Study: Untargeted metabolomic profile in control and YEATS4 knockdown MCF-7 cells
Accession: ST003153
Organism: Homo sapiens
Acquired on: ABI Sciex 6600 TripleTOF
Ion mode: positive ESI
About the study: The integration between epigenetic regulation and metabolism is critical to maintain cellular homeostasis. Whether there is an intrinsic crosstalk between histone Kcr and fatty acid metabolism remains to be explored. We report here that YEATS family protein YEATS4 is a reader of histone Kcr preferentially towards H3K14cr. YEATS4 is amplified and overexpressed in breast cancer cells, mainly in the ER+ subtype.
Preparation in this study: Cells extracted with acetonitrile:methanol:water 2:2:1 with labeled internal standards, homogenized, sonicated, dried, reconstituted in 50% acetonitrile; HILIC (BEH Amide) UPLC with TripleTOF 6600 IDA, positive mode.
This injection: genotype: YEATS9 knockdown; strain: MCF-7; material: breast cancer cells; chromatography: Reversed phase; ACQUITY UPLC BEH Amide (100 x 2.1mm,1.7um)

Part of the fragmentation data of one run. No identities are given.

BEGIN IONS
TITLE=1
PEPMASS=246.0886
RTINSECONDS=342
120.0074 999
164.0373 744
62.9830 603
70.0667 455
182.0714 185
72.0832 111
90.0568 55
118.0861 55
132.0820 55
228.0676 55
81.0541 28
82.9708 28
84.9824 28
87.0430 28
88.0410 28
110.0717 28
111.0692 28
130.0836 28
140.0749 28
151.0536 28
163.8213 28
167.2023 28
185.1125 28
199.1058 28
210.0703 28
162.8012 24
167.0824 24
168.0848 24
END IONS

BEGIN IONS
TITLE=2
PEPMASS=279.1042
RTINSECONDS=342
149.0291 999
279.1069 274
57.0724 215
201.0519 136
120.0074 50
41.0388 37
121.0303 37
164.0355 25
182.0658 25
196.0754 25
219.0597 25
END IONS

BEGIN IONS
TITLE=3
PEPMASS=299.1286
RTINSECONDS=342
123.0844 999
122.0730 972
183.0760 672
151.1019 535
163.1044 483
120.0105 435
148.0904 435
81.0490 261
149.0309 261
196.0006 261
235.1295 261
249.1437 261
62.9830 174
93.0487 174
98.9776 174
130.9667 174
137.0854 174
150.0982 174
153.9832 174
168.0703 174
181.0489 174
193.1171 174
202.1055 174
233.1511 174
124.0843 87
128.9656 87
134.0729 87
142.0495 87
END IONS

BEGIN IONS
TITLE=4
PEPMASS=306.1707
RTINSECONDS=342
70.0667 999
175.1226 895
112.0920 531
174.0493 531
60.0577 398
164.0355 398
243.0522 398
104.0578 266
115.0861 266
120.0089 266
140.0234 266
158.1017 266
165.0323 266
186.0314 266
201.9996 266
214.0281 266
226.1128 266
246.1404 266
247.1247 266
306.1750 266
72.0880 133
110.8945 133
111.0736 133
116.0212 133
122.0730 133
128.0543 133
128.9225 133
132.0578 133
END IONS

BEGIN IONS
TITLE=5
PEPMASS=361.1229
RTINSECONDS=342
331.1166 999
128.9576 500
130.9619 500
186.0276 500
287.1253 500
315.1591 500
62.9864 250
70.0620 250
120.0028 250
131.0922 250
135.8246 250
154.0164 250
164.0355 250
172.0361 250
172.2076 250
201.0738 250
215.0821 250
234.9356 250
237.1098 250
239.0549 250
240.1644 250
240.9993 250
242.0236 250
256.0746 250
273.1751 250
274.0771 250
286.2520 250
297.8833 250
END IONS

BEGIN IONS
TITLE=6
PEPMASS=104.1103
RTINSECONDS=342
60.0839 999
58.0673 852
44.0524 196
45.0364 196
104.1110 118
43.0204 78
59.0794 78
50.0662 34
51.9167 34
53.0018 34
56.0525 34
56.9430 34
65.0078 34
68.9794 34
69.0915 34
70.0386 34
71.9271 34
73.9748 34
74.0897 34
74.9267 34
75.9753 34
77.8959 34
78.8951 34
83.0797 34
92.1306 34
96.9719 34
97.8527 34
98.0182 34
END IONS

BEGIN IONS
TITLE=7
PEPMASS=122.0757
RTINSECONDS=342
42.0352 999
54.0350 438
81.0453 293
56.0514 48
41.9095 32
52.0180 32
60.0796 32
74.0619 32
78.0348 32
80.0527 32
93.0623 32
105.0366 32
END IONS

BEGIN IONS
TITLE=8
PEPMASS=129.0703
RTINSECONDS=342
83.0631 999
56.0504 235
66.0351 92
84.9644 40
61.9745 40
END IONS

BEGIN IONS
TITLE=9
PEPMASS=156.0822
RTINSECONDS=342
96.0579 999
83.0631 449
110.0733 390
93.0474 159
82.0556 125
56.0514 76
69.0459 66
95.0619 44
81.0466 36
138.0714 35
66.0351 32
42.0343 23
68.0534 20
END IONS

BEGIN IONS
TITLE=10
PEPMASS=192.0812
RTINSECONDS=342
96.0606 999
110.0733 999
83.0644 599
93.0461 599
102.0947 599
56.0535 200
57.9325 200
58.0673 200
59.0524 200
62.9831 200
68.0546 200
81.0466 200
82.0568 200
84.0458 200
95.0605 200
95.9023 200
100.9887 200
108.0567 200
117.1048 200
138.0615 200
147.0697 200
176.2219 200
131.9853 171
133.0806 171
134.0194 171
134.9059 171
136.8849 171
139.1120 171
END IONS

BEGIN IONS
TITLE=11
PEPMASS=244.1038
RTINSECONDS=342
72.0845 999
70.0668 214
83.0618 79
84.0458 79
116.0774 48
128.9578 32
222.7466 32
226.1321 32
END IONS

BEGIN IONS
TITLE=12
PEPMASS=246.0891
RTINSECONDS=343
70.0668 999
120.0060 873
62.9831 838
164.0375 820
72.0833 149
182.0679 149
136.0657 74
43.0536 37
57.0364 37
58.9348 37
68.0488 37
71.0466 37
88.0464 37
89.9702 37
100.0461 37
101.0212 37
103.0098 37
114.0603 37
118.0969 37
119.0028 37
128.0020 37
130.0854 37
132.0854 37
142.0313 37
147.1259 37
148.0188 37
151.0555 37
152.0590 37
END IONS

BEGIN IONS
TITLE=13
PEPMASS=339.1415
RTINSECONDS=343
339.1388 999
282.1159 492
309.1261 473
252.1098 217
70.0645 144
120.0060 144
62.9853 72
67.0301 72
88.0411 72
95.0208 72
102.0677 72
108.0714 72
138.0565 72
141.9894 72
154.1003 72
164.0357 72
181.0472 72
182.0679 72
182.8538 72
184.0912 72
185.0592 72
195.0831 72
207.0465 72
212.0674 72
230.8866 72
234.0901 72
247.0477 72
256.9730 72
END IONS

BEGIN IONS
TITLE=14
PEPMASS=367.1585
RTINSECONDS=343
228.0806 999
122.0748 387
246.0900 291
182.0717 250
210.0685 145
81.0491 65
128.9562 42
176.1566 32
244.1559 32
41.0137 21
66.8817 21
112.9658 21
152.0676 21
162.0277 21
339.1414 21
END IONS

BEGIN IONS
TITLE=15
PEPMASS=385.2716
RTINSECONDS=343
385.2665 999
228.0785 624
368.2485 378
70.0668 227
122.0763 227
157.1121 227
175.1340 227
220.9694 227
229.1580 227
255.1514 227
272.1776 227
60.0611 151
140.0851 151
169.1124 151
185.1089 151
210.0583 151
237.1469 151
246.0900 151
254.1803 151
326.2253 151
58.9272 76
62.9876 76
65.9266 76
95.0893 76
103.8588 76
128.9530 76
141.0749 76
142.0514 76
END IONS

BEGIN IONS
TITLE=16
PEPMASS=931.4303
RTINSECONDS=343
931.4278 999
385.2941 27
703.8859 18
145.0858 9
155.8025 9
165.1355 9
206.0245 9
311.1704 9
316.8184 9
360.1622 9
419.2321 9
458.7257 9
526.9261 9
544.7989 9
559.8829 9
567.7181 9
589.9655 9
598.6058 9
610.4821 9
615.4124 9
665.5412 9
677.8777 9
684.8772 9
697.6766 9
715.6498 9
728.8007 9
732.3447 9
764.3836 9
END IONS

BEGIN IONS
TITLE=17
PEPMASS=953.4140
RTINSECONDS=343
953.4133 999
931.4278 249
231.9320 41
676.8390 41
187.8282 20
197.9615 20
280.0049 20
308.9877 20
341.1501 20
357.0724 20
372.1368 20
404.4957 20
463.3335 20
466.9343 20
472.0470 20
506.9880 20
643.2701 20
647.2935 20
649.8275 20
676.2249 20
683.9507 20
705.2624 20
706.8420 20
725.9958 20
736.3474 20
738.3967 20
744.2780 20
767.5925 20
END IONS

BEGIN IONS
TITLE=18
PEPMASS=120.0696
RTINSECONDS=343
56.0514 999
74.0619 262
57.0364 199
58.0673 176
102.0947 150
59.0751 81
END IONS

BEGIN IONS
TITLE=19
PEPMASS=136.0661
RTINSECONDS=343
119.0380 999
56.0514 511
136.0641 357
92.0281 188
74.0619 113
91.0573 113
94.0451 113
102.0961 113
57.0364 75
65.0180 75
67.0312 75
82.0403 75
109.0539 75
51.9147 38
55.0313 38
59.0784 38
76.0415 38
77.0201 38
117.0652 38
118.0709 38
120.0938 38
121.0938 38
41.0164 32
41.9432 32
43.0314 32
44.9336 32
46.9925 32
49.0640 32
END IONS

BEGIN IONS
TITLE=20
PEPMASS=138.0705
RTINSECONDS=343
96.0592 999
65.0396 500
92.0240 500
95.0742 500
116.8737 500
60.8961 250
62.0088 250
65.8992 250
66.0282 250
67.0312 250
78.0013 250
82.0441 250
94.1010 250
119.0472 250
42.0379 214
43.0314 214
61.9048 214
66.9185 214
67.9862 214
68.9304 214
69.0471 214
71.9855 214
77.0461 214
96.9996 214
98.0724 214
98.9233 214
101.0805 214
104.1297 214
END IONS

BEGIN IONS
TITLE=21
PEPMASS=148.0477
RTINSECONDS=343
74.0087 999
46.9973 245
102.0038 135
88.0240 101
44.9807 44
62.9820 39
120.0137 25
84.0832 24
END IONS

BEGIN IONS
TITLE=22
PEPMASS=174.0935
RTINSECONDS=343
87.0575 999
70.0303 656
59.0621 630
74.0063 481
84.0458 283
42.0343 227
44.0524 227
98.0279 227
99.0071 227
116.0381 227
62.9820 170
83.0644 170
68.0499 113
96.0469 113
101.0169 113
111.0560 113
112.0446 113
115.0516 113
140.0418 113
43.0176 57
46.0311 57
55.0271 57
56.9631 57
58.8884 57
60.0567 57
71.0727 57
72.0487 57
72.9594 57
END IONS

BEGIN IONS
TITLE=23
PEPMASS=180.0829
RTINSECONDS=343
56.9663 999
110.0778 999
45.0345 666
83.0682 666
55.0532 333
56.0514 333
59.0481 333
80.0200 333
93.0312 333
95.0564 333
115.0576 333
132.9850 333
134.0779 333
135.1068 333
137.1070 333
149.0053 333
152.0780 333
50.9110 285
51.9420 285
124.0062 285
124.9973 285
125.1088 285
125.8393 285
125.9954 285
127.0165 285
128.0402 285
128.8716 285
129.9973 285
END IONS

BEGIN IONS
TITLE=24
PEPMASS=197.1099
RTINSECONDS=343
110.0748 999
95.0619 741
83.0618 135
93.0474 90
68.0522 89
152.0850 42
81.0453 25
END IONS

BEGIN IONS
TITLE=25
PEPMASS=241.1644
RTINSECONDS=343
241.1632 999
98.9764 693
110.0748 472
84.0819 187
95.0619 134
196.1032 121
58.0695 96
128.1086 76
144.1056 76
70.0645 57
168.1015 57
223.9859 57
54.9865 38
98.0975 38
112.1383 38
152.0832 38
42.0388 19
43.0444 19
48.0426 19
68.0511 19
81.0390 19
83.0720 19
93.0501 19
102.9713 19
106.1341 19
107.0598 19
110.8902 19
122.0685 19
END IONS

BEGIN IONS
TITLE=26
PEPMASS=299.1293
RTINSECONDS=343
123.0846 999
151.1021 876
122.0732 653
163.1064 569
241.1720 400
183.0819 346
81.0466 277
148.0958 277
153.9765 207
235.1277 207
98.9708 138
110.0719 138
120.0045 138
124.0845 138
134.0747 138
137.0840 138
149.0877 138
162.0975 138
181.0510 138
201.1219 138
249.1462 138
94.0492 69
139.0076 69
139.9720 69
142.0497 69
146.9112 69
150.0743 69
153.0501 69
END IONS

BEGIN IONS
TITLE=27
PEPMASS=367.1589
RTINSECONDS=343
228.0764 999
122.0748 397
210.0624 224
246.0856 197
182.0660 120
128.9562 56
81.0479 34
176.1510 34
70.0680 22
168.0140 22
183.0800 22
233.1536 22
235.1277 22
279.0086 22
END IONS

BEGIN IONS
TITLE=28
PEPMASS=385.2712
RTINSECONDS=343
122.0716 999
175.1247 999
228.0764 950
272.1822 575
70.0692 460
367.2621 460
368.2377 460
220.9736 345
229.1622 345
326.2227 345
60.0600 230
112.0907 230
128.9594 230
157.1121 230
183.1542 230
210.0624 230
217.1277 230
237.1426 230
246.0900 230
254.1669 230
255.1514 230
296.6746 230
44.9214 115
130.0758 115
134.0194 115
140.0901 115
141.1066 115
144.0482 115
END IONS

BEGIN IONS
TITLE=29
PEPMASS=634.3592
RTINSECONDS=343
634.3616 999
END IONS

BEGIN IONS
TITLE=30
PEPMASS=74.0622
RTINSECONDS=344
44.0515 999
41.1118 500
42.0360 500
43.0102 500
45.2582 500
50.8478 500
53.0181 500
55.5956 500
57.0395 500
57.2934 500
60.9804 500
63.9099 500
43.9275 428
45.0363 428
45.9396 428
50.0562 428
53.2968 428
54.0091 428
54.2449 428
54.9739 428
55.1950 428
55.7099 428
55.9651 428
56.1830 428
56.8920 428
58.0362 428
58.3095 428
60.0403 428
END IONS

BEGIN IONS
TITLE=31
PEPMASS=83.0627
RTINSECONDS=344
42.0342 999
56.0503 92
54.0360 55
43.0434 37
83.0630 37
END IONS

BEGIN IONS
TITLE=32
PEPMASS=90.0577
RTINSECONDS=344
44.0505 999
44.9976 66
43.0176 30
END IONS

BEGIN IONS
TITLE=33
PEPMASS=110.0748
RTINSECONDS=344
83.0630 999
56.0535 400
66.0350 400
81.0465 400
82.0529 400
93.0473 400
42.0360 200
44.0505 200
45.0005 200
50.0403 200
53.9823 200
61.9146 200
69.0458 200
75.0459 200
42.9503 171
46.0063 171
46.9558 171
51.9065 171
52.9168 171
53.0406 171
54.9166 171
55.0427 171
59.9869 171
64.9681 171
67.0380 171
68.9256 171
72.8957 171
73.1022 171
END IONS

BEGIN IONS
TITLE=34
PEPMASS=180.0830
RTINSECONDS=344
110.0746 999
45.0354 749
58.0651 500
49.9201 250
55.0552 250
56.9673 250
68.0997 250
70.0679 250
72.0820 250
74.0642 250
78.9461 250
83.0604 250
89.0553 250
93.0514 250
96.0660 250
99.0545 250
120.0874 250
121.0890 250
134.0615 250
135.0788 250
137.0723 250
138.0943 250
165.0901 250
171.9550 250
125.9936 214
128.9257 214
129.9522 214
130.1237 214
END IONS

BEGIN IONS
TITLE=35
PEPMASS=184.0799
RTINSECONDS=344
86.0989 999
125.0018 893
98.9832 361
71.0726 199
60.0806 156
83.0015 122
104.1066 97
111.0070 96
45.0354 80
166.0685 80
184.0833 64
56.0503 32
80.9744 32
85.0342 32
101.0168 32
END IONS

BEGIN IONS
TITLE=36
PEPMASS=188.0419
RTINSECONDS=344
84.0470 999
100.0768 999
72.0868 799
86.0963 599
114.0947 599
125.0034 599
98.9874 400
112.1158 400
118.0677 400
41.9577 200
44.0496 200
56.0051 200
58.0715 200
59.0599 200
60.0806 200
70.0455 200
95.9462 200
97.0451 200
98.0361 200
103.0339 200
104.1066 200
122.0699 200
128.0050 200
130.0452 200
152.0535 200
166.8862 200
169.8697 200
173.1364 200
END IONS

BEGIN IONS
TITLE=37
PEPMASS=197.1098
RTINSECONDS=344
110.0746 999
95.0631 881
83.0630 95
68.0510 86
93.0459 84
42.0369 28
END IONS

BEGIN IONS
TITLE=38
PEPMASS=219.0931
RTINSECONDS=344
110.0746 999
95.0617 471
98.9776 263
51.0213 132
83.0642 132
84.0830 132
86.0311 132
93.0473 132
173.0052 132
179.0913 132
202.1074 132
46.0025 66
56.0535 66
68.0545 66
85.0225 66
104.9500 66
115.9713 66
118.0494 66
130.0580 66
133.0367 66
139.0489 66
141.0947 66
146.0928 66
152.0917 66
156.0760 66
158.0186 66
159.9252 66
160.0728 66
END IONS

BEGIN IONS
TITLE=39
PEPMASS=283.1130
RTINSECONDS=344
155.0489 999
122.0730 411
123.0626 411
141.9926 411
144.0497 411
151.0518 411
98.9776 274
118.9995 274
152.0414 274
169.0665 274
173.1013 274
179.0537 274
238.0954 274
266.0860 274
69.0376 137
95.0864 137
112.0831 137
138.0002 137
160.0017 137
168.0630 137
207.0300 137
208.0099 137
212.0630 137
226.0536 137
241.2218 137
247.1136 137
249.0571 137
256.0858 137
END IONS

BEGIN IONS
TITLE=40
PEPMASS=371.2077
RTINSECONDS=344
155.0874 999
256.1420 669
70.0655 577
116.0742 395
199.1177 237
74.0630 186
159.0804 149
210.1354 149
153.1073 112
212.1060 112
217.1253 112
71.0880 74
84.0457 74
111.0440 74
113.0762 74
114.0707 74
127.0908 74
129.0566 74
228.1376 74
233.2004 74
353.1972 74
69.0353 37
75.0654 37
83.0450 37
119.0931 37
121.0720 37
141.9909 37
144.9349 37
END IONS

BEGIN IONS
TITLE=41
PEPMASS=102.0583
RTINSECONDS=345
58.0672 999
56.0503 707
41.0424 261
42.0369 261
43.0554 195
46.0292 65
59.0772 65
43.9899 56
46.9770 56
52.0372 56
54.0019 56
57.0479 56
60.0490 56
60.9585 56
63.9043 56
64.0054 56
64.8854 56
66.0510 56
67.0599 56
68.0985 56
69.0318 56
70.0679 56
70.9885 56
71.9425 56
73.0998 56
74.0110 56
76.0365 56
78.9711 56
END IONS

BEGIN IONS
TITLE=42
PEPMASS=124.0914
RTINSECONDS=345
42.0351 999
56.0493 30
83.0604 24
END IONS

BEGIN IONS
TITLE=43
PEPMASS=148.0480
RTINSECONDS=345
74.0074 999
46.9963 218
88.0225 100
102.0023 71
120.0151 54
44.9797 35
END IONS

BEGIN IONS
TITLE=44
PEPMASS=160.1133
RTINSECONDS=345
100.0796 999
74.0074 430
55.0542 316
101.0620 181
59.0513 125
72.0820 125
83.0540 125
46.9953 94
62.9819 94
82.0707 94
41.0388 63
43.0203 63
56.0535 63
60.0588 63
70.0643 63
88.0239 63
114.0452 63
44.0524 31
44.9816 31
54.0360 31
58.0651 31
64.0043 31
68.0452 31
70.9967 31
77.0398 31
81.0452 31
84.0895 31
84.9565 31
END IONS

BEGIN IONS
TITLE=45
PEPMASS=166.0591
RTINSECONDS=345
74.0243 999
56.0514 763
120.0844 199
102.0562 106
75.0264 92
58.0651 74
84.0470 71
46.0282 45
103.0525 43
61.0112 35
85.0303 35
65.0077 26
100.0782 26
END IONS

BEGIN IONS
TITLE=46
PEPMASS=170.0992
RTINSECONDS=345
124.0905 999
83.0630 485
96.0701 255
109.0802 137
97.0797 120
56.0514 97
81.0477 94
68.0498 66
67.0449 35
95.0631 29
125.0756 26
107.0611 21
END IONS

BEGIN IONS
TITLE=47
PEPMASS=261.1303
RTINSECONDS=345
130.0516 999
84.0457 881
87.0574 639
120.0058 549
136.0409 475
164.0354 475
70.0691 380
185.0627 380
113.0732 285
147.0797 285
158.0964 285
202.1154 285
86.0976 190
88.0436 190
98.0250 190
101.0733 190
107.9762 190
115.0575 190
116.0349 190
139.0538 190
157.0678 190
167.0479 190
175.1282 190
200.1045 190
55.9084 95
71.0477 95
73.0301 95
93.0731 95
END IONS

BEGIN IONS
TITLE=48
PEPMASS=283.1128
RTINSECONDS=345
155.0489 999
122.0699 819
238.0846 819
144.0531 656
123.0563 492
141.9909 492
266.0883 492
151.0518 328
152.0362 328
169.0647 328
197.0329 328
249.0571 328
283.1101 328
57.0416 164
81.0465 164
84.0508 164
86.0989 164
110.0628 164
130.0580 164
136.0425 164
138.0051 164
153.0708 164
179.9952 164
185.0666 164
207.0624 164
212.0855 164
224.0865 164
225.2366 164
END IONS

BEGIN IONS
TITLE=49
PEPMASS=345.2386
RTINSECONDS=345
345.2371 999
70.0667 936
239.0049 665
112.0876 444
246.1646 355
86.1015 266
141.1097 266
141.9942 266
183.1330 266
328.2153 266
105.0004 177
114.0542 177
115.0891 177
118.0891 177
157.1242 177
168.1158 177
169.1012 177
200.1482 177
211.1246 177
215.1254 177
229.1512 177
253.1771 177
257.0154 177
327.0858 177
137.0755 89
139.9186 89
140.0915 89
148.1606 89
END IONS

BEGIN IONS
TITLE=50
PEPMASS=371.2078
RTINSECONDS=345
155.0874 999
256.1375 389
70.0667 317
116.0742 169
199.1196 146
210.1313 146
217.1232 117
71.0880 87
74.0630 87
111.0440 87
114.0572 87
129.0598 87
153.1073 87
212.1121 87
228.1397 87
371.2042 87
101.0662 58
127.0892 58
128.9512 58
159.0857 58
274.1562 58
345.1013 58
353.1945 58
120.0689 29
140.0117 29
141.9875 29
144.8233 29
146.9860 29
END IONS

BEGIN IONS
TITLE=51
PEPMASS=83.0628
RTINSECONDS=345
42.0342 999
54.0370 68
56.0545 68
66.0361 68
83.0642 68
43.0397 34
61.9379 34
69.9785 34
41.0271 29
41.9140 29
45.0674 29
45.9120 29
46.9192 29
50.8999 29
55.0427 29
56.9822 29
59.0146 29
60.9618 29
62.9875 29
64.0223 29
68.9209 29
70.9589 29
73.9276 29
74.0545 29
76.9399 29
80.0689 29
81.0579 29
END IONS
